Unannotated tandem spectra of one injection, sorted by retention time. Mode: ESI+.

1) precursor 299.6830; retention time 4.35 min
m/z	Intensity
94.0704	267
95.0897	181
100.0758	184
100.1141	159
109.1002	218
110.0366	184
114.0908	999
119.0826	193
133.1013	227
137.0928	179
137.1045	524
138.0935	169
139.0457	331
141.1155	468
145.0860	174
146.0578	251
155.1156	227
163.1161	144
179.1083	320
182.1659	160
183.1582	193
196.1711	156
199.1897	162
200.0735	371
205.0912	303
210.1573	210
218.1084	143
218.1289	202
219.0734	196
221.1624	196
222.1141	218
254.1516	224
254.2132	190
272.0822	178
283.1057	181
283.1497	165

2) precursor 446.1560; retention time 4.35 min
m/z	Intensity
110.0787	120
119.0840	117
127.0373	152
127.0606	112
131.0832	125
132.0844	322
133.1004	273
136.0649	136
144.1071	177
145.1016	109
150.1281	116
157.1054	109
173.1333	999
174.0386	160
174.1356	140
187.1487	136
189.1275	98
189.1395	123
191.1230	153
210.1569	140
216.1293	131
216.1398	113
223.1214	107
226.1133	98
228.0945	127
239.1272	208
248.0631	118
266.1186	133
300.1459	107
304.0725	118
342.1673	149
346.1110	109
352.8161	153
410.1850	120
410.2197	98
414.1626	114

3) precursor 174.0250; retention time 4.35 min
m/z	Intensity
70.0639	45
70.0695	46
76.0308	76
89.0368	150
89.0427	122
91.0552	96
103.0413	387
115.0388	84
115.0474	183
116.0511	421
117.0559	111
117.0663	44
117.0732	46
118.0609	48
119.0860	59
131.0362	999
131.0695	67
142.0754	55
145.0621	51
159.0321	679
159.0852	65

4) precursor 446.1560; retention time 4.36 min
m/z	Intensity
85.0338	121
86.0956	147
109.0349	172
120.0838	180
127.0383	170
130.0535	183
131.0868	154
134.1020	162
135.0318	144
145.1037	131
154.0907	170
155.0968	113
171.1209	143
173.1265	212
173.1381	999
200.0928	154
213.1088	182
220.1229	136
243.1654	165
248.0534	136
260.0890	113
266.1190	141
293.0974	268
294.1915	149
312.1272	409
316.1233	116
369.1503	118
373.1821	123
385.1888	191
388.2315	118
390.1195	134
401.1267	136
419.1609	145
428.1444	212
429.2380	118
433.7277	129

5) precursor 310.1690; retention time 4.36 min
m/z	Intensity
103.0471	195
105.0694	606
106.0702	165
107.0913	268
109.0620	134
109.0999	213
113.0614	565
115.0580	143
119.0875	410
121.0750	137
129.0928	245
130.0580	156
130.0656	381
133.1007	487
133.1125	154
134.1024	169
135.0794	146
137.1075	184
147.0659	184
147.0788	261
147.0868	199
149.0612	152
161.0881	153
161.0982	999
162.0876	159
177.0940	291
178.1006	367
185.0852	204
189.0932	260
191.1109	238
204.9882	157
251.1313	799
252.1979	272
254.1225	140
264.1147	268
268.1393	140

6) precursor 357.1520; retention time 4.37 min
m/z	Intensity
84.0825	112
86.0968	798
107.0877	192
111.0840	97
129.0700	89
130.0649	176
132.0857	128
144.0839	121
146.0591	135
156.0755	126
156.0839	185
158.1086	84
168.0801	153
170.0969	158
170.1177	95
180.0830	111
183.0959	79
188.0753	155
199.1782	301
199.1928	73
208.1134	88
210.1284	211
220.1124	83
224.1090	96
238.1629	71
238.1727	109
266.1536	210
276.1365	235
284.1645	999
285.1653	209
294.1290	71
304.1441	84
308.0873	93
311.1793	161
314.1861	94
322.1433	71

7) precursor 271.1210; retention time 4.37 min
m/z	Intensity
105.0687	136
110.0807	92
112.0754	104
121.0950	236
121.1025	455
121.1091	158
127.0518	101
129.0654	92
130.0769	94
134.0963	304
135.1226	175
144.0880	161
145.0149	153
146.1012	130
147.9673	97
148.0877	92
154.0310	94
154.0710	118
155.0494	94
157.1004	101
169.0468	97
172.0858	101
174.0988	99
182.0623	101
182.0938	380
185.0708	118
185.9891	108
213.0930	108
214.1587	999
214.1680	368
225.1075	153
225.1397	226
235.1798	104
243.0898	375
244.1122	113
253.1084	100

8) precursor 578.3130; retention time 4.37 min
m/z	Intensity
87.0445	208
89.0287	159
89.0602	527
103.0371	261
103.0444	404
130.0492	196
130.0654	216
131.0743	326
133.0854	999
156.0886	277
156.1106	277
161.1355	171
162.0291	183
177.1115	412
177.1205	183
185.0862	175
226.1300	181
227.1486	163
247.1225	151
251.0912	159
252.1470	151
271.0908	155
291.1374	351
295.1441	183
304.1588	175
319.1995	155
327.1385	216
365.0945	167
391.0694	265
396.1865	196
432.2129	167
475.2433	167
476.0009	204
506.3674	204
520.2000	171
561.2979	155

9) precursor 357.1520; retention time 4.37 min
m/z	Intensity
69.0785	73
86.0922	224
86.0979	814
107.0860	96
129.0770	89
130.0612	50
131.0705	61
132.0804	57
144.0783	170
144.0892	50
146.0594	74
155.0768	91
156.0823	211
160.0775	56
169.0761	63
169.0901	70
170.0957	63
180.0862	75
182.0640	56
188.0696	60
188.0772	81
194.1096	50
196.1137	63
199.1866	219
207.0722	71
210.1254	88
210.1381	73
220.1081	72
238.1560	90
248.1447	96
266.1519	155
266.1621	132
276.1426	113
284.1655	999
322.1501	52
340.1568	190

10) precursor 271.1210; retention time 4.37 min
m/z	Intensity
93.0693	186
97.0682	299
107.0893	189
110.0621	195
112.0499	160
112.1118	115
117.0232	192
118.0659	136
121.1043	809
134.0942	200
144.0796	278
145.0205	136
146.0645	142
155.0723	183
157.0766	121
167.0794	136
172.1118	197
173.1079	118
182.0892	130
188.0721	165
189.0007	275
189.0692	384
190.1248	157
196.1128	201
198.0915	139
208.1198	189
212.0602	171
214.1625	999
225.1049	162
225.1386	271
225.1488	135
226.1689	204
243.0866	109
243.0994	174
255.1014	115
256.0872	171

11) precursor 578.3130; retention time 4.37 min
m/z	Intensity
86.0966	233
89.0602	666
103.0390	974
103.0479	400
104.1147	248
127.0395	211
131.0684	222
133.0868	999
175.0952	259
177.1104	217
184.0746	248
197.0856	238
207.0684	243
237.0732	222
241.0901	211
248.1613	217
275.1669	291
360.2102	217
366.6582	217
379.1555	439
380.1659	296
389.1522	248
401.2199	211
417.2209	211
418.1491	301
450.2085	243
455.4505	349
456.7466	211
462.0237	301
467.2706	233
490.2053	248
500.2537	354
501.2116	259
535.3480	286
561.2468	217
561.3207	248

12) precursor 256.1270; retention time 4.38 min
m/z	Intensity
128.0500	84
155.0567	117
155.0666	235
171.1082	53
183.0558	432
183.0667	150
184.1066	60
184.1168	146
185.1165	45
198.1264	429
199.1329	558
199.1428	506
200.1413	40
211.0512	999

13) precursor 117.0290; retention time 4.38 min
m/z	Intensity
77.0379	144
89.0388	999
90.0469	379
91.0511	91
91.0577	53
115.0559	73

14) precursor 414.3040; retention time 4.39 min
m/z	Intensity
86.0959	462
96.0762	274
100.1118	593
100.1194	605
112.1138	256
114.0940	999
120.0823	265
129.0627	280
137.0571	578
137.0657	384
151.0457	286
162.0219	232
165.1307	329
170.1291	238
185.0720	238
214.1369	353
220.1091	347
229.0960	268
237.1510	232
239.1064	244
256.1269	274
257.0586	286
265.2312	984
270.1790	341
282.1052	244
326.1088	250
346.1614	560
350.2716	262
358.2981	365
365.1129	274
369.0683	323
379.0971	274
396.1509	280
396.1827	566
396.3329	524
400.1886	238

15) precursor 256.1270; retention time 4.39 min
m/z	Intensity
155.0609	294
156.0444	50
157.0921	53
183.0559	354
184.1123	238
198.1288	770
199.1366	999
200.1349	68
211.0509	703

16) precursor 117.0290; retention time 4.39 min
m/z	Intensity
51.0245	75
77.0401	200
89.0383	999
89.0467	150
90.0478	381
91.0556	200
91.0665	40
115.0528	88
115.0595	145

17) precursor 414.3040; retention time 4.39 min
m/z	Intensity
100.0768	564
100.1173	524
104.1045	702
109.0670	405
123.0781	396
123.1160	435
132.1051	999
137.0657	431
141.0690	405
163.0753	415
171.1176	415
203.0861	455
210.1543	603
213.0943	989
215.0920	445
223.1439	494
227.0636	678
227.0741	492
251.0358	425
253.1336	465
265.2200	425
267.1023	445
268.0489	485
269.0673	425
273.1794	722
279.0785	435
287.2425	514
321.6738	603
322.2532	722
351.1377	475
357.1039	415
357.1917	791
368.1513	485
373.6934	445
397.1398	465
397.2175	870

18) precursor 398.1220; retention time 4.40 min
m/z	Intensity
182.0504	750
248.0993	100
266.1081	999
267.1070	139

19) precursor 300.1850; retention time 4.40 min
m/z	Intensity
84.0483	188
93.0666	407
93.0728	282
95.0930	190
100.1098	359
103.0531	237
109.0963	467
109.1061	347
131.0948	367
134.0945	224
137.0186	212
137.0435	216
138.1001	245
139.0328	294
141.1152	404
146.0642	182
153.0780	249
156.0813	261
159.0853	192
159.0930	223
160.1122	265
181.0749	578
182.1471	237
182.1563	716
182.1635	223
187.1299	187
189.1021	208
197.1432	192
202.0527	363
202.0942	200
202.1390	306
226.1248	286
256.0891	318
256.0998	999
272.1215	182
285.1298	526

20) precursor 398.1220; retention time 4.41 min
m/z	Intensity
84.0838	44
114.0922	48
138.0815	42
143.0760	63
151.1022	49
158.0989	43
162.0646	48
182.0469	352
182.0588	283
183.0499	89
188.0620	41
193.0791	98
211.0793	43
219.1384	53
227.0614	41
231.0708	72
237.1104	125
237.1408	45
240.0670	46
245.1101	145
248.0919	75
248.0990	47
257.1747	46
266.1066	999
267.1065	96
275.0333	75
289.0728	46
296.1355	45
329.6737	66
337.0011	42
337.1226	49
341.2310	41

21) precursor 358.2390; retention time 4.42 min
m/z	Intensity
86.0959	999
86.1025	629
87.1017	106
109.0665	136
114.0904	102
115.0409	149
126.0281	99
131.0541	173
135.0811	151
138.0365	134
144.0811	106
145.0668	114
147.0862	151
149.0309	188
155.1118	193
157.0858	97
170.0665	102
175.0912	121
180.0939	145
181.0906	134
186.1004	129
187.0917	104
199.1806	292
200.1893	106
208.0651	109
227.1805	121
250.0932	106
260.0701	151
276.1266	109
285.1642	166
299.0658	141
315.1612	166
318.1852	99
326.2045	104
336.1994	111
341.1578	104

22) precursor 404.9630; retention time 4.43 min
m/z	Intensity
70.0671	47
114.0878	114
114.0981	75
119.0499	80
130.0546	80
135.0426	44
158.1250	44
181.0478	75
197.0731	56
201.0665	51
207.0640	47
208.1199	49
211.0775	52
220.1938	85
226.1055	49
231.0915	43
247.1421	45
256.1402	49
259.0784	123
268.7172	56
276.7303	78
277.2061	43
284.1247	46
284.9548	58
291.1428	45
299.9724	112
314.2486	41
314.9875	176
315.0007	429
315.9980	47
333.0156	44
333.2843	65
342.9912	999
344.0010	88
360.9999	160
362.1865	43

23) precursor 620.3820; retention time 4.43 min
m/z	Intensity
104.1079	317
123.0919	317
132.0746	304
146.0600	304
175.1225	404
195.1031	304
223.1015	277
235.1690	594
277.0595	284
287.1353	317
306.1367	304
311.1447	304
325.1541	263
339.6583	439
407.1228	351
412.0721	263
417.1562	351
433.2116	358
458.1672	284
459.2029	297
464.1824	392
478.2265	284
483.2234	363
485.2195	405
486.2377	378
491.0379	304
530.0969	263
541.3491	297
557.2178	527
573.2219	317
574.2169	290
578.2218	317
589.7062	324
602.2829	999
602.4259	311
603.2554	338

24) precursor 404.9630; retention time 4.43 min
m/z	Intensity
112.0432	74
114.0900	98
119.0520	223
125.1019	68
130.0528	91
135.0835	71
147.0761	98
159.0456	66
160.0802	67
163.0831	70
172.1544	79
197.0705	173
210.1476	95
213.1740	91
220.1796	90
223.0593	76
226.0989	66
226.1108	70
240.0796	118
243.1436	83
247.1789	150
259.0734	152
284.1238	97
299.9745	177
314.9980	677
316.0041	114
324.1035	90
333.0156	106
333.2624	70
342.9848	466
342.9959	999
343.3081	74
343.9966	116
361.0040	90
388.1992	103
390.1188	66

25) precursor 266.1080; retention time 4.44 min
m/z	Intensity
80.0536	234
92.0472	231
93.0696	144
95.0505	168
103.0515	194
105.0758	210
106.0295	516
120.0432	164
121.0897	197
123.0794	181
125.0468	139
133.0875	138
137.0251	141
137.0964	260
141.0528	128
141.0733	184
144.0799	128
145.0873	141
145.1069	237
155.0348	138
166.0514	486
182.0903	256
183.0553	135
184.0574	315
184.0766	999
184.0907	151
193.0782	187
194.0938	141
208.0692	190
220.0972	197
235.0953	161
236.1133	175
248.1648	161
249.1129	141
251.1349	194
259.0825	158

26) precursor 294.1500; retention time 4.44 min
m/z	Intensity
70.0621	422
70.0676	690
91.0536	181
107.0841	193
109.0812	176
112.0799	182
112.0885	548
119.0850	299
120.0926	172
121.0740	202
123.0804	157
130.0675	174
137.0682	347
137.0758	320
147.0860	228
154.0988	649
159.0947	270
175.1188	343
175.1261	175
191.1542	199
192.1616	236
194.0544	181
199.1028	305
205.1823	172
207.0800	208
214.1313	427
216.1483	678
216.1625	273
232.1782	431
232.1900	194
233.1631	234
233.1918	240
237.1132	187
248.1654	187
250.1901	999
294.1497	234

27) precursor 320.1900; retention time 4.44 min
m/z	Intensity
72.0837	73
79.0550	102
107.0921	134
110.0726	73
122.1010	86
124.1162	93
125.0655	90
135.0800	137
143.0750	82
145.0564	76
145.0748	93
147.1160	74
159.1200	89
160.1177	120
161.1304	90
162.0591	76
172.1184	79
173.1284	92
174.1310	212
178.1212	76
187.1482	94
187.1574	99
221.1031	96
229.1971	92
231.1997	140
233.1678	83
256.1372	93
256.2042	122
257.2132	166
260.1682	128
274.1961	131
274.2173	282
291.1098	92
302.2140	999
302.2304	160
303.2159	99

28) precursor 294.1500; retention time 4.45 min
m/z	Intensity
70.0656	531
70.0711	647
81.0751	271
95.0511	319
105.0694	206
107.0589	323
109.0754	395
112.0903	299
119.0569	206
119.0841	460
121.0646	272
122.0980	312
123.0843	229
125.0603	254
131.0874	303
137.0710	514
137.0856	242
149.0319	247
149.0970	278
152.0573	233
154.0993	721
161.0993	199
173.1339	247
194.0662	261
215.1286	227
215.1524	230
216.1438	385
216.1521	835
217.1566	236
232.1764	266
233.1643	758
233.1749	406
250.1885	730
250.2005	999
264.1049	223
276.1973	199

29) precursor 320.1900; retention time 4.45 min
m/z	Intensity
91.0626	113
94.0630	70
97.0695	72
110.1042	100
122.0957	109
122.1040	145
123.0468	83
128.0521	92
131.0946	92
135.0889	83
146.1033	72
148.1113	92
151.0895	107
164.1085	78
171.1184	78
175.1205	74
177.1001	155
192.0980	85
194.1543	80
195.1337	148
220.1344	85
230.1937	91
231.0546	215
233.0675	104
238.8779	80
256.1978	85
256.2122	122
260.0943	76
261.1740	76
274.2164	322
275.1549	92
275.2436	68
279.1187	518
302.1799	139
302.2130	999
303.2270	120

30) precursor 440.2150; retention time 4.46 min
m/z	Intensity
104.1029	127
104.1085	281
114.0951	50
184.0750	999
185.0736	54
222.1243	42

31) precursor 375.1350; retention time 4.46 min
m/z	Intensity
120.0886	67
123.0520	89
141.0708	42
147.0834	40
148.0452	56
184.0780	68
188.0715	80
188.1165	63
200.0722	57
209.1260	46
211.0865	53
243.1233	83
243.1506	50
256.1718	65
258.1562	95
268.0822	72
271.1811	42
288.1400	52
309.1059	48
315.2131	86
317.1592	57
318.2097	69
319.9915	48
331.1398	49
331.1746	999
332.0446	42
332.1824	187
345.1437	48
358.1101	77
358.2166	45
363.1798	49

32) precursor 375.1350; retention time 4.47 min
m/z	Intensity
95.0549	71
104.1068	82
107.0842	72
122.0951	74
123.0836	63
130.0458	67
130.0668	89
131.0847	62
133.0992	80
144.0936	92
147.0727	69
148.0839	115
156.0802	86
159.1000	80
160.0731	72
168.0769	80
177.1264	98
185.0064	70
189.1054	127
190.1168	65
193.0875	65
196.1028	77
209.1156	60
215.1170	99
227.1514	77
241.1823	67
244.1683	62
247.0233	108
256.1664	147
275.1432	60
276.1479	75
287.1410	70
312.1653	128
330.1993	95
331.1777	999
332.1760	153

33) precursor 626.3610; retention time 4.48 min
m/z	Intensity
123.0872	200
145.1048	186
175.1174	437
183.1475	204
184.0782	316
193.1048	200
205.1256	176
211.1470	599
256.1311	186
275.0730	260
280.0898	181
306.1785	246
313.1255	186
324.2320	999
328.0945	181
330.1453	190
342.1950	311
358.2030	186
381.2520	196
382.2106	386
400.1271	176
409.1910	409
416.2441	197
467.2965	260
492.1602	204
498.1651	223
500.1644	181
528.2292	176
553.0368	228
554.7201	269
558.1812	358
596.7698	190
598.2577	372
608.1716	195
609.2784	353
610.3177	195

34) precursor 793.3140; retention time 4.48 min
m/z	Intensity
102.0465	8
147.1145	12
207.0667	10
286.3230	8
358.2110	10
369.1400	7
381.1351	25
399.1497	7
400.2373	6
410.3111	9
411.2225	6
473.7450	8
475.1724	8
559.2894	8
569.1544	10
583.6965	10
592.3870	7
608.6521	7
613.5594	7
654.3630	7
662.2126	6
696.4194	7
704.2368	13
716.2147	7
716.2369	6
734.2388	151
734.2640	92
735.2440	36
735.2652	76
750.3409	6
776.3797	6
793.3205	999

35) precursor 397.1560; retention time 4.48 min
m/z	Intensity
97.0697	50
113.0925	49
116.0754	45
129.0728	54
133.0822	44
136.0269	49
137.0978	42
144.0487	54
149.0268	65
151.1128	50
159.0092	49
169.0830	48
173.1155	47
195.0856	114
205.1324	43
221.9863	71
224.0036	79
224.0150	58
240.0015	263
241.1370	68
252.0197	45
252.0967	55
255.9917	45
256.1071	48
259.0783	556
283.9944	197
284.0495	47
303.0938	97
320.1344	43
324.1639	95
339.1453	999
340.1473	212
354.1194	46
366.1370	47
368.0817	56
380.2366	44

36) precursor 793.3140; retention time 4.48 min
m/z	Intensity
716.2302	10
734.2454	234
735.2480	52
793.3179	999

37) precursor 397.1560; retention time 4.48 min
m/z	Intensity
84.0502	47
148.1288	45
165.1363	48
168.0690	50
174.0641	85
183.0625	45
183.0970	43
184.1332	42
188.1128	55
190.0603	42
191.1587	41
197.1419	44
198.1564	52
203.0555	112
203.0684	49
205.0062	52
211.1557	45
226.0892	42
235.0548	49
239.9971	172
240.0094	70
241.0025	101
248.2641	50
259.0784	491
260.0872	42
269.1702	52
283.9948	49
311.1168	45
316.1151	73
335.1537	59
339.1434	999
340.1367	43
340.1506	45
353.1851	73
362.2170	63
379.1224	42

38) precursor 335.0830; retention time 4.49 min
m/z	Intensity
77.0415	77
105.0347	106
108.0860	91
111.0830	89
115.0777	95
117.0644	111
124.1103	80
128.0481	245
129.0490	190
129.0774	80
130.0669	227
135.0780	100
143.0845	104
146.0602	999
147.0920	110
154.0663	82
154.1276	182
160.0994	102
190.0851	118
205.0484	75
206.0760	106
206.1168	91
206.1543	75
208.0471	93
220.0768	75
224.1394	109
231.0888	182
231.1116	114
253.1107	82
259.1471	73
274.1978	116
289.0839	89
300.1912	77
317.1931	85
318.1797	234
318.2532	106

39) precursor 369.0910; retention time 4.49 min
m/z	Intensity
77.0405	132
99.0702	63
107.0846	73
108.0812	142
112.0884	139
112.1118	105
119.0513	239
123.0756	94
123.0847	96
127.0474	97
131.0723	106
137.1034	137
144.0436	81
144.0809	67
147.0479	328
153.0396	66
173.1215	81
175.0406	468
175.0475	179
176.0411	91
185.0551	63
187.0708	64
198.0851	93
203.0496	64
207.0673	999
208.0763	124
235.1173	79
237.0875	159
238.0920	84
262.1237	64
266.1752	79
268.0874	64
270.1081	96
292.0853	76
296.1646	84
306.1514	66

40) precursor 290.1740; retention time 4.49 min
m/z	Intensity
81.0774	46
84.0860	60
105.0714	57
107.0465	111
107.0562	139
110.0620	65
120.0843	56
129.0819	68
131.0880	87
133.0750	88
133.1011	52
135.0587	41
135.0829	999
136.0891	84
146.0965	51
156.1424	56
162.1343	59
176.1092	47
190.0843	110
191.1212	69
204.1443	46
206.1231	48
208.1328	172
209.0052	48
209.0305	73
209.1270	50
213.1628	47
241.0753	47
244.0624	71
247.1524	42
249.1092	282
250.1123	96
250.1259	60
257.1093	42
259.1161	46
263.2193	74

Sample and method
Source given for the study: cover crops
Preparation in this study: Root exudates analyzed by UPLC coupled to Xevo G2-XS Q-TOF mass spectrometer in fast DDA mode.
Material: root exudate
Study: CoverCrop RootExudates LCMS/MS DDA
Keywords: cover crops
Repository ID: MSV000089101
